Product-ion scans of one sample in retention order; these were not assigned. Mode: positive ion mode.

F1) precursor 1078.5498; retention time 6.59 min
Large:
579.221 / 519.201 / 501.190 / 537.211 / 491.206 / 473.195 / 561.211
Medium:
440.315 / 379.117 / 259.096 / 445.157 / 407.111 / 422.304 / 220.169

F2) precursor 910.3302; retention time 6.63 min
Large:
333.088 / 433.140
Medium:
434.143 / 334.091 / 371.103 / 336.134 / 389.114
Small:
307.096 / 335.085 / 391.130 / 69.033 / 435.138 / 251.070 / 155.070

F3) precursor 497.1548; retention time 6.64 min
Large:
355.068 / 354.062 / 391.130 / 356.064 / 455.122 / 357.067
Medium:
456.125 / 457.120 / 411.094 / 419.124 / 392.133 / 412.097 / 427.127 / 413.091

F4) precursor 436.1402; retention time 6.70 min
Large:
335.085 / 336.088
Medium:
307.096 / 373.101 / 336.134 / 306.046
Small:
251.070 / 111.080 / 83.049 / 334.092 / 436.141 / 55.054 / 321.107 / 393.127

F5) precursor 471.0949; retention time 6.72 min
Large:
439.172
Medium:
370.036 / 471.098 / 420.997 / 429.144 / 430.032 / 440.176 / 177.088 / 220.169 / 207.099 / 111.080
Small:
371.040 / 438.298 / 427.069

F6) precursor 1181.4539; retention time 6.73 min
Large:
303.081 / 217.044 / 389.117 / 475.154 / 321.091 / 561.190 / 1181.459 / 407.128 / 131.008 / 235.055
Medium:
647.226 / 493.164 / 281.099 / 579.201

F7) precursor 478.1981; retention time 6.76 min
Large:
333.088 / 433.139
Medium:
334.091 / 336.135 / 307.098 / 371.103 / 434.143 / 379.035
Small:
389.114 / 335.085 / 111.080 / 83.049 / 251.070 / 391.130

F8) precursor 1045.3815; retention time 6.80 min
Large:
1045.387 / 315.074 / 443.122 / 529.159 / 469.139 / 289.059 / 338.090 / 555.176 / 297.064 / 161.012
Medium:
383.101 / 229.038 / 247.048 / 641.216

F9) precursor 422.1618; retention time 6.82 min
Large:
337.101 / 422.162 / 85.065 / 291.095 / 338.104 / 319.090 / 292.099 / 263.101
Medium:
320.094 / 309.106 / 277.079 / 293.111 / 276.071 / 86.068

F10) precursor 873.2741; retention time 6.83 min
Large:
441.143 / 354.062
Medium:
355.069 / 455.122 / 357.086 / 442.146 / 482.170 / 438.297
Small:
411.095 / 459.154 / 440.314 / 439.301 / 333.088 / 456.125

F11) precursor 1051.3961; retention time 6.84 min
Large:
303.081 / 217.044 / 389.117 / 155.070 / 475.154 / 277.065 / 363.102 / 561.190 / 131.008 / 1051.396 / 191.029 / 449.138 / 647.226 / 707.247

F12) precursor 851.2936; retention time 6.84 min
Large:
419.161 / 335.105
Medium:
420.165 / 289.098 / 85.065 / 317.093 / 333.088
Small:
261.104 / 433.141 / 307.109 / 336.107 / 291.114 / 275.082 / 111.080

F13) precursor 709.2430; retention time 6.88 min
Large:
591.219 / 589.203 / 590.209
Medium:
592.222 / 650.231 / 531.198 / 503.204 / 648.215 / 560.200 / 419.109
Small:
501.188 / 530.190 / 529.183 / 662.231

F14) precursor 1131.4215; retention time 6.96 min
Large:
1131.423 / 315.074 / 469.138 / 529.159 / 443.122 / 338.090 / 555.176
Medium:
289.059 / 297.064 / 161.012 / 383.101 / 229.038 / 615.196 / 247.048

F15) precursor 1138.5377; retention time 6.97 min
Large:
155.070 / 217.044 / 303.081 / 389.117 / 1138.525 / 475.154 / 277.065 / 131.008 / 363.102
Medium:
561.190 / 390.121 / 304.084 / 191.029 / 215.091

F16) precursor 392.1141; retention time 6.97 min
Large:
321.106 / 322.109 / 392.114
Medium:
149.023 / 335.086 / 349.101 / 237.085 / 293.075 / 336.088 / 350.104
Small:
265.080 / 307.093 / 363.117 / 69.070

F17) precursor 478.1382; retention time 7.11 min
Large:
354.062 / 437.112
Medium:
355.066 / 335.085 / 83.050 / 438.115 / 309.088 / 125.059
Small:
68.998 / 291.075 / 169.086 / 336.089 / 263.083 / 401.135

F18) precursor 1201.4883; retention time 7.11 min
Large:
1201.487 / 281.099 / 367.135 / 453.171 / 195.062 / 539.208
Medium:
625.244 / 711.280 / 797.316 / 341.119 / 883.353 / 427.156 / 513.193 / 599.229

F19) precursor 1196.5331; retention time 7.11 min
Large:
155.070
Medium:
215.091 / 241.106 / 301.127 / 327.143
Small:
345.153 / 129.054 / 387.164 / 259.117 / 156.073 / 173.080 / 87.044 / 431.190 / 473.201

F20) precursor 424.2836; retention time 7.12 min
Large:
424.281 / 205.122
Medium:
86.096 / 220.169 / 177.127 / 378.278 / 406.269 / 166.086 / 187.111 / 119.085 / 396.287 / 159.117 / 201.091 / 138.091

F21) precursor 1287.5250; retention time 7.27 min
Large:
1287.524 / 281.099 / 367.135 / 453.172 / 195.062 / 539.208 / 625.244
Medium:
711.280 / 797.316 / 883.352 / 427.156 / 341.119 / 255.083 / 513.193

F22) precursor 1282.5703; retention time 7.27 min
Large:
155.070
Medium:
215.091 / 241.106 / 301.127 / 345.153
Small:
259.117 / 327.143 / 129.054 / 156.073 / 387.164 / 173.080 / 319.138 / 431.190 / 405.174

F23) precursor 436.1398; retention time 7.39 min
Large:
335.085 / 336.088
Medium:
307.096 / 373.101 / 336.134 / 111.080 / 306.046 / 436.141
Small:
83.049 / 393.127 / 334.092 / 308.099 / 55.054 / 251.069

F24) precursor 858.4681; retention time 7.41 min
Large:
419.161
Medium:
335.104 / 422.304 / 420.165 / 317.093 / 394.310 / 441.143 / 203.143 / 289.098
Small:
440.315 / 220.169 / 423.308 / 261.104 / 86.096

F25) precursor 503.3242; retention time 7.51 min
Large:
462.297
Medium:
463.300 / 444.286 / 503.322
Small:
74.096 / 445.289 / 188.068 / 461.285

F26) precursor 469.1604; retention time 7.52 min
Large:
295.073 / 363.062 / 337.083 / 305.057 / 319.072
Medium:
293.093 / 296.076 / 264.055 / 304.049 / 278.070
Small:
266.034 / 469.162 / 395.087 / 290.034

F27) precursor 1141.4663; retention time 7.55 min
Large:
1141.465 / 281.099 / 367.135 / 453.172 / 195.062 / 539.209
Medium:
625.244 / 711.280 / 797.316 / 883.353
Small:
969.390 / 282.102 / 1055.428 / 368.139

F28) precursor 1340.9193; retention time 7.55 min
Large:
462.297 / 444.286
Medium:
463.300 / 445.290
Small:
503.323 / 485.312

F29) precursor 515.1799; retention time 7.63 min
Large:
515.179 / 331.070 / 457.138
Medium:
332.073
Small:
273.112 / 313.060 / 263.083 / 372.096 / 314.067 / 458.141 / 251.104 / 149.093 / 288.052 / 295.094

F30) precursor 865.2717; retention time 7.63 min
Large:
391.130 / 333.088
Medium:
355.153 / 392.133 / 83.049 / 347.140 / 334.092 / 433.140 / 307.070 / 373.119
Small:
263.083 / 111.080 / 781.251 / 235.088

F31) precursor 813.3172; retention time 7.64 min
Large:
177.088 / 207.099 / 283.151 / 367.153
Medium:
735.330 / 184.073 / 813.315 / 337.159 / 301.162
Small:
253.141 / 208.102 / 267.101 / 178.092 / 481.237

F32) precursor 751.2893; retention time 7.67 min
Large:
591.219 / 589.203 / 590.209 / 592.223
Medium:
368.352 / 650.231 / 102.091 / 503.204 / 648.216 / 531.198 / 560.201 / 662.232 / 311.294 / 501.186

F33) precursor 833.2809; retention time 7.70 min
Large:
417.145 / 347.140
Medium:
418.149 / 333.088 / 375.135 / 291.078 / 398.268 / 348.143
Small:
235.088 / 200.092 / 263.083 / 329.130 / 168.102 / 399.271

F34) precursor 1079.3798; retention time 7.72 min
Large:
663.239 / 603.219
Medium:
664.243 / 489.151 / 561.208 / 543.198 / 429.130 / 575.224
Small:
549.172 / 604.222 / 461.155 / 447.141 / 525.188 / 407.148

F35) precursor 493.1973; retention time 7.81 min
Large:
309.088 / 291.078 / 74.096
Medium:
310.092 / 273.112 / 235.015 / 452.274 / 292.081
Small:
452.318 / 266.070 / 263.083 / 267.077 / 236.089 / 127.075

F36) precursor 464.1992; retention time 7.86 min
Large:
422.293
Medium:
421.290 / 423.296 / 419.143 / 349.137 / 418.148
Small:
387.134 / 293.097 / 57.070 / 263.083 / 348.143 / 335.084 / 111.080 / 69.070

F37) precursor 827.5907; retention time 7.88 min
Large:
220.169 / 398.304 / 214.107 / 412.284
Medium:
182.117 / 221.173 / 399.308 / 170.117 / 355.298 / 394.273
Small:
218.154 / 380.294 / 430.294 / 119.085

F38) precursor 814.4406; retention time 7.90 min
Large:
220.169 / 417.145 / 398.305 / 184.073 / 347.140
Medium:
221.173 / 399.309 / 355.298 / 214.107 / 418.149 / 333.088
Small:
218.153 / 375.135 / 86.096

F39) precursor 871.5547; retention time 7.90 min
Large:
474.258 / 420.286
Medium:
475.261 / 229.068 / 273.058 / 421.290
Small:
456.248 / 241.068 / 62.982 / 430.232 / 404.216 / 173.006 / 403.208 / 214.081

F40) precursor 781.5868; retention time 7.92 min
Large:
220.169 / 184.073 / 398.305 / 391.130
Medium:
86.096 / 221.173 / 355.298 / 399.308
Small:
218.153 / 380.294 / 354.315 / 355.153 / 285.221 / 234.185

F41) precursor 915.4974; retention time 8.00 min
Large:
474.258 / 897.491
Medium:
486.215 / 468.204 / 413.150 / 414.159 / 229.068 / 273.057 / 482.323 / 843.442 / 333.088 / 898.493 / 879.481 / 484.213

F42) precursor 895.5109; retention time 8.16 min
Large:
895.509 / 415.165 / 287.029 / 413.150
Medium:
414.156 / 412.143 / 456.192 / 486.214 / 448.200 / 474.259 / 467.232 / 296.065 / 428.135 / 416.172

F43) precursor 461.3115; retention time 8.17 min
Large:
420.286
Medium:
421.290
Small:
461.314 / 335.085 / 417.164 / 263.083 / 57.071 / 57.068 / 171.065 / 307.090

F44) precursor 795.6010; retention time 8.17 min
Large:
220.169 / 398.304
Medium:
355.298 / 354.315 / 399.308 / 203.143 / 221.173 / 285.221 / 380.294
Small:
137.132 / 234.185 / 86.096 / 189.163 / 135.117

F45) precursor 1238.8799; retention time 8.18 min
Large:
432.286
Medium:
420.286 / 805.191 / 433.289 / 806.194 / 473.313 / 342.090 / 807.191
Small:
711.200 / 199.053 / 712.204 / 207.020 / 455.122 / 343.093

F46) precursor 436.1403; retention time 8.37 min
Large:
335.085 / 336.089
Medium:
307.095 / 373.101 / 336.134 / 306.047 / 436.142 / 111.080
Small:
393.127 / 83.049 / 334.092 / 308.099 / 391.111 / 251.070

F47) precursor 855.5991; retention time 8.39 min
Large:
446.302 / 432.286
Medium:
433.289 / 447.305 / 487.328 / 473.313
Small:
425.323 / 424.320 / 220.169 / 214.107 / 413.287 / 407.312 / 81.070 / 221.173

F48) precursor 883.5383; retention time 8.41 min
Large:
883.538 / 472.263 / 811.481 / 579.300
Medium:
454.253 / 739.424 / 812.485 / 333.088 / 309.088 / 451.151 / 473.267 / 474.258 / 400.205 / 418.216

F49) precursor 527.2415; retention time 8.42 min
Large:
103.061 / 287.030 / 415.165
Medium:
486.240 / 413.152 / 60.056 / 456.190 / 412.141 / 448.198 / 296.066 / 414.157 / 283.262 / 504.225 / 86.035

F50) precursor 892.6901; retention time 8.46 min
Large:
424.320 / 220.169
Medium:
425.323 / 406.310
Small:
81.070 / 314.211 / 86.096 / 187.148 / 407.313 / 396.326 / 328.227 / 221.173 / 234.185 / 302.211

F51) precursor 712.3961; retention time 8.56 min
Large:
668.368 / 712.394 / 388.130 / 360.135 / 669.371
Medium:
329.117 / 373.106 / 370.119 / 342.125 / 344.140 / 389.134 / 290.093 / 332.104 / 360.068

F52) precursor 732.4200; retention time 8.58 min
Large:
688.395 / 732.421 / 388.130 / 360.135 / 184.073 / 689.398
Medium:
373.106 / 329.117 / 342.125 / 344.140 / 370.119 / 389.133 / 290.094
Small:
332.104

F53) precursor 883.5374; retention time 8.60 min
Large:
883.539 / 472.263 / 811.481 / 579.299 / 739.424
Medium:
454.252 / 812.485 / 418.216 / 400.205 / 473.267 / 593.315 / 526.310 / 740.426 / 651.358

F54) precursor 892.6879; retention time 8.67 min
Large:
424.320 / 220.169
Medium:
425.323 / 406.310 / 81.070
Small:
333.089 / 314.210 / 187.148 / 86.096 / 234.185 / 396.325 / 95.086 / 335.085 / 111.080

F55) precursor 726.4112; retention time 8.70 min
Large:
682.385 / 388.130 / 726.411 / 360.135 / 683.388
Medium:
329.117 / 373.106 / 370.119 / 342.124 / 344.140 / 290.094 / 389.134 / 332.104 / 432.157

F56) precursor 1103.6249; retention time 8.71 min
Large:
680.309 / 609.260 / 465.131 / 637.292 / 412.156 / 681.312
Medium:
610.263 / 438.143 / 440.187 / 421.142 / 364.070 / 442.203 / 466.135 / 483.205

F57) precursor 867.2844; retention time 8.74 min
Large:
309.088 / 333.088 / 291.078 / 263.083
Medium:
433.141 / 435.156 / 451.151 / 391.130 / 235.015 / 334.091 / 273.112 / 207.020 / 310.092 / 111.080

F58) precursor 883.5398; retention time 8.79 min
Large:
883.538 / 472.263 / 811.481 / 460.320 / 446.302 / 579.299
Medium:
739.423 / 454.252 / 812.484 / 400.205 / 418.216 / 473.266 / 593.315 / 526.309

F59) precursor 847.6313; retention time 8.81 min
Large:
424.320 / 220.169
Medium:
406.310 / 425.323 / 81.070
Small:
86.096 / 314.211 / 187.148 / 407.313 / 396.326 / 234.185 / 328.226 / 221.173 / 293.226

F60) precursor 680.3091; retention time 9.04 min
Large:
465.131 / 609.260 / 680.310 / 412.156 / 637.292 / 438.144
Medium:
610.263 / 421.141 / 466.134 / 364.071 / 440.189 / 447.119 / 448.127 / 336.076

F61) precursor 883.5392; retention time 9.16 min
Large:
883.538 / 472.263 / 811.481 / 579.300 / 739.424 / 454.253
Medium:
812.484 / 418.216 / 473.267 / 400.205 / 593.315 / 526.311 / 402.221 / 865.528

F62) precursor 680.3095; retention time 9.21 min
Large:
465.131 / 609.260 / 680.309 / 412.156 / 637.292 / 438.144 / 610.263
Medium:
466.134 / 421.141 / 364.071 / 440.189 / 447.118 / 336.076 / 448.127

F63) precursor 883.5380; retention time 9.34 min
Large:
883.539 / 472.263 / 811.481 / 454.252 / 579.299 / 739.424
Medium:
812.485 / 473.267 / 400.206 / 418.216 / 593.316 / 526.311 / 740.428 / 402.221

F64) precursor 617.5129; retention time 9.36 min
Large:
617.509 / 81.070 / 95.085 / 67.054 / 69.070 / 109.101 / 121.101 / 93.070 / 135.117 / 83.085 / 107.085
Medium:
177.055 / 335.257 / 599.503

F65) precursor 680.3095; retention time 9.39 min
Large:
465.131 / 609.260 / 412.156 / 680.310 / 637.292 / 438.144
Medium:
610.264 / 421.141 / 466.134 / 364.071 / 440.189 / 442.203 / 447.119 / 336.076

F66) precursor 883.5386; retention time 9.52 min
Large:
883.538 / 472.263 / 811.481 / 579.300 / 454.253 / 739.424
Medium:
812.485 / 473.267 / 400.206 / 418.216 / 593.315 / 526.310 / 402.221 / 740.429

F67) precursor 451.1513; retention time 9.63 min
Large:
309.088 / 291.078 / 263.083
Medium:
235.015 / 354.062 / 394.167 / 273.112 / 310.091 / 338.105 / 266.070 / 292.081 / 57.070 / 282.042 / 281.039

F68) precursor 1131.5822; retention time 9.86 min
Large:
912.491 / 484.213 / 412.156 / 1131.577 / 841.441 / 502.224 / 525.240 / 465.131 / 769.384 / 430.167 / 913.493 / 697.312 / 501.215 / 934.475

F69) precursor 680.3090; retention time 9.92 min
Large:
465.131 / 609.260 / 412.156 / 680.309 / 637.292 / 438.144
Medium:
610.263 / 466.133 / 364.071 / 421.141 / 335.196 / 440.188 / 442.203 / 447.117

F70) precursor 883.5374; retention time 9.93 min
Large:
883.538 / 472.263 / 811.482 / 579.299 / 739.424 / 454.252
Medium:
812.485 / 473.267 / 400.205 / 418.216 / 593.316 / 740.429 / 526.311 / 649.340

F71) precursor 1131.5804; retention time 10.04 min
Large:
912.492 / 1131.578 / 484.213 / 412.156 / 502.224 / 841.441 / 525.240 / 465.131 / 913.494 / 769.383 / 501.217 / 430.166 / 697.311 / 869.473

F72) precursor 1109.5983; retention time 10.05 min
Large:
609.259 / 465.131 / 680.309 / 412.156 / 501.216 / 912.492 / 894.481 / 637.291 / 483.206 / 484.214 / 430.167 / 438.142 / 841.443
Medium:
502.222

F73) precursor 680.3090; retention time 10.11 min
Large:
465.131 / 609.260 / 412.156
Medium:
680.309 / 637.292 / 438.142 / 549.312 / 466.134 / 493.249 / 610.263 / 421.141 / 336.076 / 364.071 / 440.188

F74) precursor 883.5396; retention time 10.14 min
Large:
883.537 / 472.263 / 811.482 / 579.299 / 739.424
Medium:
812.486 / 454.253 / 473.268 / 418.216 / 400.204 / 593.315 / 740.428 / 402.222 / 73.065

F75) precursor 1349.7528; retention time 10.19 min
Large:
1349.750 / 484.213
Medium:
921.464 / 920.459 / 412.156 / 827.427 / 502.224 / 470.197 / 525.241 / 935.481 / 483.206 / 898.474 / 236.089 / 398.140

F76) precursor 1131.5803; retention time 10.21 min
Large:
912.492 / 484.213 / 412.156 / 1131.579 / 502.224 / 841.441 / 525.240 / 465.131 / 769.384 / 697.312 / 430.167 / 501.217 / 913.495 / 869.473

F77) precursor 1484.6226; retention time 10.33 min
Large:
912.492 / 483.206 / 1055.337 / 501.216 / 894.480 / 412.156 / 484.213 / 984.283 / 841.440 / 502.223 / 430.167 / 525.240 / 440.188 / 913.495

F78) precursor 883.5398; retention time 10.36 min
Large:
883.536 / 472.263 / 811.482 / 579.300 / 454.254 / 739.425
Medium:
812.484 / 418.215 / 473.268 / 400.205 / 593.315 / 740.429 / 526.310 / 402.220

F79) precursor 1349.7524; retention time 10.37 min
Large:
1349.750 / 484.213
Medium:
921.464 / 412.157 / 502.224 / 920.459 / 470.198 / 525.241 / 827.427 / 935.480 / 398.141 / 236.089 / 483.206 / 898.475

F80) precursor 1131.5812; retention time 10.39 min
Large:
912.492 / 1131.578 / 484.213 / 412.156 / 841.441 / 502.224 / 913.495 / 525.240 / 465.131
Medium:
501.217 / 769.383 / 430.167 / 697.312 / 869.473

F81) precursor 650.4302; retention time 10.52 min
Large:
495.265 / 439.202 / 383.140 / 551.328 / 607.390
Medium:
496.269 / 327.076 / 440.207 / 57.070 / 552.332 / 608.394 / 384.142 / 609.294
Small:
290.148

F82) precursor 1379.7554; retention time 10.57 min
Large:
1379.760 / 484.213
Medium:
412.156 / 502.224 / 450.260 / 936.484 / 525.242 / 380.219 / 236.089 / 935.479 / 841.440 / 912.493 / 839.426 / 501.217

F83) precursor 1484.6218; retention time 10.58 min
Large:
912.492 / 1055.336 / 894.481 / 483.206 / 501.216 / 484.212 / 412.156 / 984.282 / 841.440 / 430.167 / 502.222 / 440.188 / 525.239
Medium:
913.496

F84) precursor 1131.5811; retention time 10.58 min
Large:
912.491 / 484.214 / 412.156 / 841.442 / 502.224 / 1131.572 / 525.240 / 501.217 / 769.385 / 465.131 / 697.309 / 430.167 / 913.495
Medium:
869.475

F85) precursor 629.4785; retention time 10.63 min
Large:
474.312 / 586.437 / 530.375 / 418.250
Medium:
475.316 / 362.187 / 587.442 / 531.379 / 419.253
Small:
57.070 / 306.125 / 282.161 / 342.220

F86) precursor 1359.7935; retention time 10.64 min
Large:
912.491 / 484.213 / 412.156 / 841.441 / 929.490 / 502.223 / 913.495 / 525.240 / 842.446 / 501.216
Medium:
769.383 / 930.493 / 430.168 / 928.488

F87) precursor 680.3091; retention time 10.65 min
Large:
465.131 / 609.260 / 412.156 / 680.311
Medium:
637.293 / 438.144 / 421.141 / 466.133 / 440.187 / 610.264 / 364.072 / 336.075 / 442.201 / 270.041

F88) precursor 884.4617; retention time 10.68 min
Large:
470.198 / 813.409 / 398.141 / 884.468 / 488.208 / 472.263 / 511.225 / 487.201 / 416.152 / 841.443 / 814.413 / 811.483 / 669.282 / 396.125

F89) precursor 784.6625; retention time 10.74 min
Large:
309.278
Medium:
184.073 / 310.281
Small:
69.070 / 95.085 / 83.085 / 81.070 / 276.268 / 109.101 / 97.101 / 67.054 / 86.096

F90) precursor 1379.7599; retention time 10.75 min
Large:
1379.762 / 484.214
Medium:
412.156 / 951.476 / 502.224 / 525.241 / 236.089 / 380.219 / 841.441 / 430.167 / 465.130 / 450.260 / 769.383 / 163.024

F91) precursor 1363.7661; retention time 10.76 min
Large:
1363.765 / 934.474 / 935.478
Medium:
484.213 / 236.089 / 841.440 / 412.156 / 502.224 / 912.492 / 380.218 / 525.242 / 434.265 / 769.383 / 916.463

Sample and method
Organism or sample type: Alternaria
MS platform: Q Exactive
Material: fungal culture extract
Method: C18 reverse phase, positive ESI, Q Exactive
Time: 3 weeks
Extract: ethyl acetate
Data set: Chemical and Genetic Fungal Diversity
